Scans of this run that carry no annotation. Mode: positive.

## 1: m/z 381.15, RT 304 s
363.1456:100 317.1385:91 349.1371:75 257.1173:61 345.1335:59 285.1121:58 335.1500:58 229.1224:57 303.1241:56 215.1068:55 271.1326:52 299.1279:48 275.1282:45 289.1441:43 243.1377:41 243.1015:40 211.1124:37 203.1069:36 171.1172:35 321.1362:34 189.0907:33 173.0960:32 345.1711:31 213.1271:31 331.1214:31 199.1118:31 197.0969:31 145.1011:30

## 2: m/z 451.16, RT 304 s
451.1570:100 433.1444:29 434.1943:28 281.1161:17 387.1424:16 345.1780:16 405.1526:15 415.1313:15 373.1267:15 355.1166:15 419.1306:14 369.1722:14 299.1269:14 327.1216:13 341.1377:12 391.1376:11 345.1327:11 447.3484:11 309.1113:11 239.1078:11 285.1118:11 295.0957:11 283.1319:10 295.1316:10 253.1218:10 419.1771:10 313.1061:10 243.1010:10

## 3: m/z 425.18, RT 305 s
425.1863:100 329.1383:17 361.1268:17 407.1807:17 407.1336:16 389.1638:16 343.1548:15 347.1139:15 315.1226:14 301.1127:14 343.1181:13 301.1431:13 379.1351:13 227.1077:13 241.1225:12 269.1171:12 361.1701:12 257.1179:12 273.1118:12 287.1271:11 311.1272:11 283.1322:11 245.1168:11 199.1118:11 393.1684:11 371.1506:10 329.1017:10 319.1181:10

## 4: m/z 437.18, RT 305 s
419.1809:100 405.1670:92 373.1329:81 401.1646:71 419.1329:64 373.1673:63 355.1542:62 341.1419:60 359.1526:58 299.1278:57 313.1075:53 359.1098:51 267.1370:51 295.1327:50 327.1235:48 391.1858:46 345.1357:46 109.0649:46 391.1326:46 341.1036:45 267.1031:45 313.1404:45 119.0856:43 175.0750:43 227.1073:43 281.1168:42 269.1169:42 297.1116:42

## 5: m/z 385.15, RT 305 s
307.1180:100 321.1334:79 289.1076:78 261.1123:77 227.1046:76 349.1263:71 367.1366:70 243.1019:69 215.1071:66 247.0959:59 201.0912:58 303.1228:57 335.1112:57 275.1281:57 173.0961:53 271.0961:53 189.0907:50 257.1176:50 177.0917:48 219.1018:46 317.1019:46 161.0964:46 163.0758:46 187.1118:45 229.1223:45 229.0874:44 187.0750:44 279.1220:43

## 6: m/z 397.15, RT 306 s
397.1458:100 333.1337:53 379.1371:51 273.1123:46 319.1187:42 315.1225:41 361.1287:37 301.1070:37 287.1280:36 227.1077:35 351.1458:34 213.0914:33 173.0961:32 245.1174:32 365.1241:31 255.1014:30 291.1226:30 337.1304:29 215.1068:29 109.0648:28 217.0867:27 187.1121:27 347.1115:27 203.1070:26 259.0958:26 231.1018:26 315.1592:26 229.1221:25

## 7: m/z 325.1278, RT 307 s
325.1266:100 307.2375:56 247.0963:39 261.1119:38 307.1180:36 279.1228:35 272.0915:34 219.1011:33 201.0908:32 215.1071:29 173.0962:28 233.1165:28 293.1051:27 289.1075:25 307.1553:24 289.1430:24 191.1067:24 229.0862:24 175.1116:24 177.0910:23 265.1087:23 159.0804:22 187.1118:21 145.1013:21 205.0850:21 187.0756:20 159.1169:19 203.1071:19

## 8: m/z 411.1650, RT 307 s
411.1684:100 393.1571:48 347.1502:46 315.1227:45 333.1349:40 375.1451:38 287.1281:37 329.1388:35 301.1434:32 269.1172:31 379.1467:31 227.1074:30 241.1227:30 361.1297:29 255.1025:27 215.1071:26 305.1393:26 297.1117:25 273.1124:25 199.1121:25 173.0965:25 365.1611:24 231.1011:24 109.0648:24 185.0965:24 301.1073:23 243.1012:22 189.0906:22

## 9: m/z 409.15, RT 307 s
409.1488:100 391.1393:37 345.1342:28 359.1592:24 363.1437:23 377.1227:22 391.1802:21 303.1225:21 331.1184:21 285.1122:20 299.1277:19 257.1169:19 313.1064:19 373.1242:17 349.1302:17 327.1234:17 317.1397:16 241.1226:16 373.1677:16 239.1074:15 271.0981:15 271.1333:15 327.1594:15 243.1015:15 215.1063:15 229.1222:15 345.1709:14 171.1170:14

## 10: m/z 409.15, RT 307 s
409.1486:100 391.1392:34 359.1586:30 345.1344:30 391.1814:25 331.1190:25 377.1242:24 285.1121:24 363.1444:23 257.1167:22 299.1278:22 313.1065:20 303.1228:19 373.1246:18 229.1223:17 239.1073:17 225.1271:17 345.1714:16 313.1440:16 349.1282:16 373.1715:15 317.1392:15 267.1034:15 327.1237:15 109.0650:15 241.1219:14 285.1479:14 271.0966:14

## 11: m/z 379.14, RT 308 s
379.1387:100 361.1678:33 315.1230:28 343.1549:28 333.1337:27 361.1293:26 255.1384:23 347.1585:21 287.1286:21 297.1477:19 241.1225:19 273.1130:19 347.1187:19 301.1445:19 213.0918:18 227.1067:18 217.1229:17 315.1589:17 255.1006:17 199.1118:16 283.1328:16 269.1526:15 301.1083:15 185.0962:15 211.1118:15 269.1171:15 183.1163:14 333.1700:14

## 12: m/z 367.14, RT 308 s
367.1400:100 303.1234:41 335.1198:41 349.1297:35 349.1664:33 289.1082:31 243.1009:31 257.1169:29 331.1543:28 261.1130:27 303.1592:27 215.1063:27 275.1287:26 331.1173:26 321.1336:25 201.0907:25 179.0825:24 229.1220:23 243.1373:22 285.1486:22 307.1185:22 271.0970:21 217.1222:20 173.0963:20 285.1125:19 289.1444:19 187.1119:19 335.1595:19

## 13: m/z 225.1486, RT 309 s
85.0286:100 207.1382:95 123.1169:61 225.1487:29 99.0441:19 107.0856:13 167.1069:13 151.0755:12 121.1013:10 123.0806:9 183.1382:9 125.0962:8 149.0963:7 109.0649:6 139.1119:6 81.0701:5 165.0914:4 95.0856:4 109.1013:4 165.1275:4

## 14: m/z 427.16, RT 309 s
303.1225:100 331.1174:99 349.1290:85 363.1446:82 285.1119:79 377.1216:75 257.1177:73 391.1345:71 243.1025:70 409.1468:67 345.1345:64 173.0964:64 289.1070:62 215.1077:61 317.1024:58 313.1064:57 395.1339:56 321.1335:53 109.0649:53 229.1221:52 271.0966:52 359.1113:52 227.1080:51 189.0907:51 187.1125:49 275.1279:48 231.1015:47 289.1435:47

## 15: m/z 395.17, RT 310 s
395.1728:100 377.1624:64 359.1499:53 331.1548:52 377.1240:41 317.1406:39 271.1329:39 349.1292:38 299.1280:38 313.1433:37 331.1185:37 257.1172:36 211.1120:33 317.1029:32 289.1077:32 285.1486:32 363.1523:32 271.0975:31 253.1224:30 285.1128:30 229.1219:29 289.1437:28 173.0963:28 215.1068:28 243.1008:27 303.1238:27 345.1352:27 349.1668:27

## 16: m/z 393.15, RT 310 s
375.1454:100 329.1389:91 347.1504:74 301.1439:65 315.1233:62 357.1344:57 283.1331:56 361.1348:51 269.1180:51 241.1230:49 255.1379:48 311.1275:48 227.1070:46 287.1285:42 255.1026:42 333.1370:40 375.1922:39 343.1211:39 157.1015:35 311.1644:33 199.1123:32 173.0957:31 269.1508:31 213.1275:31 329.1749:31 215.1065:31 223.1125:30 161.0964:30

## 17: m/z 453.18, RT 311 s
453.1815:100 435.1701:44 329.1389:35 421.1551:35 447.3475:31 389.1634:30 375.1443:29 371.1504:28 269.1172:27 357.1345:27 417.1519:26 283.1330:25 241.1229:25 297.1122:24 403.1392:24 343.1161:23 311.1273:23 227.1078:23 339.1236:22 255.1009:21 325.1435:20 287.1280:20 131.0858:20 343.1533:20 285.1120:20 315.1227:20 361.1271:20 237.1288:18

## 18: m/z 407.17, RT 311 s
407.1736:100 389.1642:46 375.1524:36 343.1550:33 371.1494:31 301.1430:26 283.1327:25 329.1394:25 297.1484:24 311.1277:24 241.1225:24 361.1666:24 255.1016:22 325.1434:22 361.1271:22 389.1232:20 235.1804:20 269.1182:19 255.1381:19 301.1077:19 297.1123:19 357.1398:18 211.1118:18 227.1070:18 315.1584:17 95.0492:17 223.1121:17 315.1231:17

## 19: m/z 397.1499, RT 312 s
397.1450:100 333.1303:44 379.1348:43 301.1042:41 273.1099:39 319.1151:38 245.1171:34 361.1251:32 351.1413:31 259.0959:29 287.1252:28 231.1020:28 315.1197:28 361.1680:28 347.1109:28 227.1071:28 241.1226:27 217.0868:27 365.1239:27 337.1261:25 255.1020:25 213.0918:24 301.1405:24 305.1361:23 217.1221:23 229.1222:23 241.0838:22 175.0757:21

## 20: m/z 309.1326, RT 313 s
309.1328:100 291.1233:47 245.1170:43 203.1065:43 263.1268:40 231.1016:35 189.0912:33 217.1220:30 249.1102:26 277.1120:25 161.0963:24 217.0855:23 175.1120:22 185.0963:20 203.0697:20 157.1017:20 159.1172:20 145.1017:19 187.1119:18 173.0963:18 171.1168:18 175.0755:18 133.1014:17 273.1129:17 245.1536:17 107.0856:17 159.0808:17 291.1595:17

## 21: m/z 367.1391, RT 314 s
367.1385:100 349.1295:44 349.1673:41 303.1231:36 303.1594:35 331.1546:34 215.1069:34 201.0912:33 289.1078:33 243.1381:31 321.1342:31 229.1224:30 261.1110:29 289.1443:28 335.1170:27 257.1166:27 243.1019:27 285.1485:26 275.1285:24 307.1190:23 229.0864:23 173.0964:23 331.1174:23 271.1334:22 199.1120:22 189.0911:21 271.0972:21 187.1123:21

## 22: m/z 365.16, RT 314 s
365.1616:100 347.1508:61 301.1437:56 319.1552:46 329.1386:45 333.1422:43 259.1334:37 241.1228:35 287.1287:35 273.1488:31 199.1118:28 283.1324:28 347.1135:28 255.1376:28 157.1013:27 273.1136:26 227.1073:26 213.1276:25 269.1175:25 171.1167:24 215.1070:24 301.1098:23 319.1174:23 305.1412:23 245.1173:23 213.0918:22 217.1219:22 173.0961:22

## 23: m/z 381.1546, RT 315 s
381.1554:100 363.1450:58 317.1393:44 349.0947:42 335.1499:41 118.0864:41 349.1375:39 303.1233:39 257.1173:37 101.0599:36 345.1340:35 229.1222:34 345.1708:31 236.0686:31 275.1285:31 215.1071:28 299.1277:28 285.1127:28 271.1330:27 243.1017:26 289.1430:26 321.1351:26 173.0965:24 187.1120:23 331.1196:23 171.1171:22 243.1378:21 157.1016:20

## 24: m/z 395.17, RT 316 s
395.1723:100 377.1617:76 331.1551:63 271.1334:49 313.1434:48 317.1391:45 299.1277:45 363.1503:43 359.1502:43 257.1172:42 285.1130:39 215.1074:38 229.1225:38 331.1194:37 349.1665:37 303.1234:36 377.1227:36 271.0976:34 285.1486:34 243.1010:34 317.1029:33 289.1080:32 185.0963:32 345.1358:32 349.1290:32 253.1226:31 227.1069:31 157.1015:31

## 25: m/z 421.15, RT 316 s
421.1485:100 403.1416:20 297.1115:15 403.1894:15 329.1391:14 389.1228:14 357.1726:14 385.1685:14 357.1330:14 315.1236:13 325.1438:13 311.1272:13 343.1556:13 297.1483:13 375.1404:13 343.1196:12 227.1065:12 269.1173:12 283.1334:12 389.1743:11 255.1390:11 241.1225:11 211.1120:11 253.1227:11 223.1136:10 339.1610:10 195.1168:10 173.0968:9

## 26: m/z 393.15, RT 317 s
393.1554:100 375.1445:39 329.1392:29 269.1176:26 315.1233:25 241.1228:22 361.1342:20 357.1341:20 283.1328:19 347.1508:19 287.1282:18 227.1075:17 273.1126:17 311.1275:17 333.1367:16 301.1439:16 297.1123:16 255.1386:15 213.0910:15 157.1015:13 99.0442:13 255.1010:13 211.1125:12 329.1756:12 171.1170:12 137.0598:12 199.1117:12 343.1191:12

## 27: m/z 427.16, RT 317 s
99.0442:100 395.1352:99 331.1185:98 349.1292:87 285.1120:85 303.1229:84 345.1335:83 271.0981:77 243.1021:76 131.0704:75 377.1215:74 363.1444:73 409.1440:71 215.1070:70 257.1171:63 391.1349:62 317.1370:62 201.0910:59 299.1278:59 203.1069:55 317.1034:55 335.1129:55 313.1071:54 231.1030:54 271.1294:54 173.0962:53 289.1077:52 217.1226:52

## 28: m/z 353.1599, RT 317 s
353.1635:100 289.1436:68 335.1514:61 317.1385:49 275.1288:45 229.1221:38 215.1070:37 173.0963:36 271.1331:35 335.1179:35 321.1405:35 307.1546:34 243.1001:33 243.1376:31 247.1324:31 261.1144:30 201.0912:30 257.1179:30 289.1090:30 187.1120:28 247.0957:27 275.0950:27 229.0851:27 171.1170:25 293.1414:24 203.1072:24 201.1278:24 159.0808:24

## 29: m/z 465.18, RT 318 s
465.1805:100 447.1649:43 433.1564:29 387.1456:28 109.0652:24 369.1337:24 95.0493:24 419.1729:23 323.1277:22 341.1402:21 429.1499:20 295.1330:20 383.1475:20 401.1619:19 447.3442:19 355.1527:19 415.1433:19 351.1221:17 405.1570:17 327.1236:17 313.1435:17 201.0911:16 215.1074:16 239.1067:16 147.0806:15 167.0707:15 355.1174:14 121.0649:14

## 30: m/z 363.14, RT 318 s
363.1451:100 345.1351:34 317.1387:28 345.1721:26 299.1290:24 257.1161:22 285.1129:20 303.1252:20 331.1265:19 229.1214:18 211.1124:17 327.1597:17 271.1339:17 239.1066:16 173.0965:15 157.1013:15 199.1121:15 171.1171:15 215.1063:15 166.0866:14 299.1647:14 317.1754:14 243.1361:14 243.0999:14 257.1510:13 331.1651:13 327.1236:12 213.1284:12

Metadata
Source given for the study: environmental samples
MS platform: Q Exactive
This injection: extract: PPL solid-phase extraction, methanol elution; material: seawater dissolved organic matter; method: C18 reverse phase, positive ESI, Q Exactive; latitude and longitude as deposited: 34.85 N, 121.45 W
Study: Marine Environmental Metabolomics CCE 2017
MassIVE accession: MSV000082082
